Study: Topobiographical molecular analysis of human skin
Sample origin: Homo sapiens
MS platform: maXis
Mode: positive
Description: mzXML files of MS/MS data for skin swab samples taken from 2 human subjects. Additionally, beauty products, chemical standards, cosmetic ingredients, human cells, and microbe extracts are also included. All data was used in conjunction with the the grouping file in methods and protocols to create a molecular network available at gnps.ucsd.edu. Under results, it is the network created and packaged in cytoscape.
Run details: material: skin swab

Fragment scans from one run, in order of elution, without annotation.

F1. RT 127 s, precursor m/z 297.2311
peak_mz: 105.0681 113.1323 117.0908 123.1165 126.1380 131.1067 141.1591 145.1230 149.1169 209.0785 221.2296 238.0038 239.0188 257.2477 258.2464 275.2552 281.0515 281.1315
rel_int: 8 6 17 8 6 22 7 6 100 6 7 6 7 60 10 11 9 7

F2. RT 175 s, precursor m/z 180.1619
peak_mz: 101.0976 107.0699 108.0747 111.0079 113.0272 119.0532 125.0380 126.0435 128.0586 145.0152 145.1256 149.0472 153.0643 154.0751 163.0286 163.1328 164.1383 175.0643
rel_int: 8 69 10 5 9 10 5 20 6 6 6 8 6 36 14 100 5 11

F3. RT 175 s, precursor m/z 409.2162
peak_mz: 111.0106 113.0283 129.0215 131.0376 147.0285 149.0492 157.0498 167.0554 175.0656 201.0793 219.0899 237.1005 247.0843 248.0896 249.0865 265.0954 266.1013 363.2065
rel_int: 9 7 6 13 9 6 7 4 9 6 10 6 100 15 5 42 8 10

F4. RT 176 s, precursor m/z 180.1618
peak_mz: 101.0445 101.0975 106.0608 107.0705 113.0300 119.0546 125.0329 126.0413 128.0569 129.0213 145.0158 154.0741 163.0271 163.1330 164.1364 167.0687 169.0974 175.0681
rel_int: 9 11 5 80 8 7 5 11 11 8 7 31 25 100 17 5 10 10

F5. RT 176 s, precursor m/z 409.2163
peak_mz: 111.0118 131.0371 145.0201 147.0311 149.0482 175.0657 185.1136 201.0862 219.0912 223.9849 247.0847 248.0873 265.0968 266.0973 269.0959 305.0544 363.2035 364.2074
rel_int: 11 19 11 10 9 15 21 8 8 7 100 29 35 10 6 6 25 8

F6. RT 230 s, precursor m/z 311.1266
peak_mz: 105.0333 160.9901 179.0009 197.0118 214.0755 215.0235 223.0798 224.0873 225.0717 232.0854 260.1505 269.0708 283.0701 287.0358 295.0298 309.1326 309.1991 311.1239
rel_int: 23 13 16 9 14 6 100 5 5 24 6 9 5 8 5 7 6 61

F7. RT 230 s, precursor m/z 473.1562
peak_mz: 117.0008 160.9874 179.0017 197.0116 215.0209 218.0876 247.0379 279.0536 280.0586 281.0561 282.0589 296.2844 297.0623 298.0679 315.0819 318.1972 445.1548 473.1516
rel_int: 7 26 30 17 15 7 7 61 14 9 7 7 100 22 20 7 7 9

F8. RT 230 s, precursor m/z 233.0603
peak_mz: 105.0332 117.0029 123.0269 147.0321 160.9899 179.0003 192.9444 195.1184 197.0138 209.0728 214.0663 215.0220 215.0862 223.0189 223.0789 223.1703 230.0959
rel_int: 26 9 6 8 15 11 9 6 7 7 9 14 6 7 100 8 7

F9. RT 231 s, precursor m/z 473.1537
peak_mz: 160.9915 179.0015 197.0141 215.0265 269.1124 279.0555 279.1152 279.9063 280.0621 283.0517 297.0634 298.0688 299.0691 315.0760 320.0763 337.9653 374.2366 445.1439
rel_int: 31 14 17 9 7 43 6 6 9 7 100 27 9 19 8 6 8 10

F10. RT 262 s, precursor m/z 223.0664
peak_mz: 117.0138 128.0207 146.9960 173.9637 182.0616 182.9587 189.0211 191.0014 192.9982 200.9687 201.0748 207.0307 208.0319 209.0142 216.0028 220.0952 223.0644
rel_int: 19 16 19 14 17 16 15 13 12 14 9 38 31 17 14 15 100

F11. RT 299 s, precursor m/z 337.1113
peak_mz: 149.0204 183.0151 185.0541 190.9310 196.0304 211.8995 255.1182 257.9682 277.0860 297.0550 297.9774 311.1895 314.0524 319.8947 332.0669
rel_int: 81 77 92 77 73 73 100 73 73 77 77 73 58 73 62

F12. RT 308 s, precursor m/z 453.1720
peak_mz: 104.0659 149.0957 189.0458 332.6538 358.1332 372.4235 391.0440 413.2619 413.8798 415.0455 438.7992 453.1677
rel_int: 6 7 6 8 8 6 6 5 6 6 6 100

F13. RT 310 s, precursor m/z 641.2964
peak_mz: 119.0851 166.0466 167.0430 184.0521 233.0780 234.0780 236.0847 245.0982 257.0411 300.1109 342.1042 433.8074 434.1860 434.6882 435.1866 444.1837 473.1248 641.2878
rel_int: 17 19 9 11 44 8 9 9 9 20 9 9 100 40 15 9 9 26

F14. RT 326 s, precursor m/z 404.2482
peak_mz: 95.0528 107.0490 135.0795 136.0869 140.9845 161.0958 173.0955 191.1058 192.1108 193.1132 235.0931 237.1485 237.1797 238.1519 252.1138 323.1565 379.1876 402.2295
rel_int: 10 6 26 6 7 13 6 100 21 6 6 87 6 15 6 12 7 6

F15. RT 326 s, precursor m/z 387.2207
peak_mz: 91.0499 95.0521 105.0671 107.0468 117.0687 121.1054 129.0677 130.0732 135.0840 145.0643 147.0809 155.0567 158.0657 173.0964 191.1065 192.1138 237.1466 238.1555
rel_int: 8 16 9 13 16 8 9 8 21 18 18 11 8 37 100 13 81 14

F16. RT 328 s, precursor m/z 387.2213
peak_mz: 113.1345 117.0706 119.0875 128.0679 132.0607 135.0792 145.0644 147.0829 148.0912 173.0957 174.1006 175.1104 191.1078 192.1103 206.8309 237.1491 238.1517 239.0202
rel_int: 6 6 5 8 5 8 8 5 5 14 9 8 100 18 6 41 14 5

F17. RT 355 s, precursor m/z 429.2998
peak_mz: 182.1136 183.1102 266.8829 326.8665 347.1348 355.2195 365.1549 366.1501 367.1772 390.2031 391.0322 406.1656 408.2107 426.1889 429.2935
rel_int: 21 8 10 7 7 7 5 8 7 12 8 7 10 8 100

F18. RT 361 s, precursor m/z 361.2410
peak_mz: 107.9673 163.0746 319.1837 339.1831 359.3754
rel_int: 28 100 26 25 25

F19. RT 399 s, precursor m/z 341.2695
peak_mz: 163.0721 169.0766 235.8984 294.1871 302.2207 315.9317 341.2671
rel_int: 17 7 7 8 7 7 100

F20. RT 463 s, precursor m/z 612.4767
peak_mz: 128.9535 161.0792 199.2361 284.8605 295.1697 355.1928 368.8214 369.7906 400.2218 414.2555 469.3438 489.7749 556.7015 567.4413 585.4192 595.4045 596.4382 612.4706
rel_int: 8 10 8 10 8 9 8 8 9 8 8 8 8 10 8 8 11 100

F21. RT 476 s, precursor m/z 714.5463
peak_mz: 184.8889 211.2457 427.2338 439.3721 467.4287 540.3301 712.6233
rel_int: 68 61 58 100 65 65 42

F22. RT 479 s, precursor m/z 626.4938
peak_mz: 139.1491 161.0827 199.9863 221.1347 249.1342 306.8838 319.1828 323.8828 327.9313 372.0897 399.2205 581.4510 609.4563
rel_int: 67 53 73 63 77 100 63 77 73 63 100 50 47

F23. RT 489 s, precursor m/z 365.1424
peak_mz: 99.0533 129.9898 158.9698 162.9038 179.0935 193.0717 243.0979 277.1789 309.1204 319.2766 349.2383 363.2154 363.2684
rel_int: 61 67 42 64 61 73 100 70 76 61 67 70 58

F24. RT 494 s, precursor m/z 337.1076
peak_mz: 107.9644 200.8586 222.1853 247.2473 298.1490 312.0949 335.1893
rel_int: 100 51 56 49 51 54 64

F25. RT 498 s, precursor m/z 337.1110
peak_mz: 105.0313 107.9665 136.0078 231.8754 257.8274 269.1021 300.8772 301.1221
rel_int: 100 88 92 76 92 80 88 76

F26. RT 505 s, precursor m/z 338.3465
peak_mz: 111.1156 121.1066 123.1148 124.1209 142.1221 151.1003 156.1344 165.1674 167.1870 184.1716 212.1920 251.1233 265.2484 296.2880 303.3055 313.8995 321.3163 338.3429
rel_int: 27 40 23 26 25 25 26 32 26 22 26 29 29 34 57 25 42 100

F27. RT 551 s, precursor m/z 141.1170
peak_mz: 98.0762 98.9622 112.0866 113.0910 114.1114 128.9672 139.1186 141.1136
rel_int: 5 5 23 12 5 5 6 100

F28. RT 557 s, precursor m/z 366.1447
peak_mz: 99.0512 113.0562 129.9874 180.9740 193.1958 226.9522 237.8688 302.9087 347.3198
rel_int: 73 100 73 77 88 81 85 73 77

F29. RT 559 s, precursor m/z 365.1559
peak_mz: 243.1011
rel_int: 100

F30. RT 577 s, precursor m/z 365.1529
peak_mz: 107.9673 233.0790 299.1280 347.3233 349.2081 351.2097 363.2830
rel_int: 100 70 74 78 85 70 78

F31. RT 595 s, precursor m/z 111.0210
peak_mz: 91.0075 93.9522 98.0123 98.9606 100.0136 100.9582 101.0126 102.9553 109.0179 111.0170
rel_int: 28 12 13 22 100 13 38 12 34 16

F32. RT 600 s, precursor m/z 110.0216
peak_mz: 90.0075 99.0128 100.0133 101.0088
rel_int: 44 100 18 17
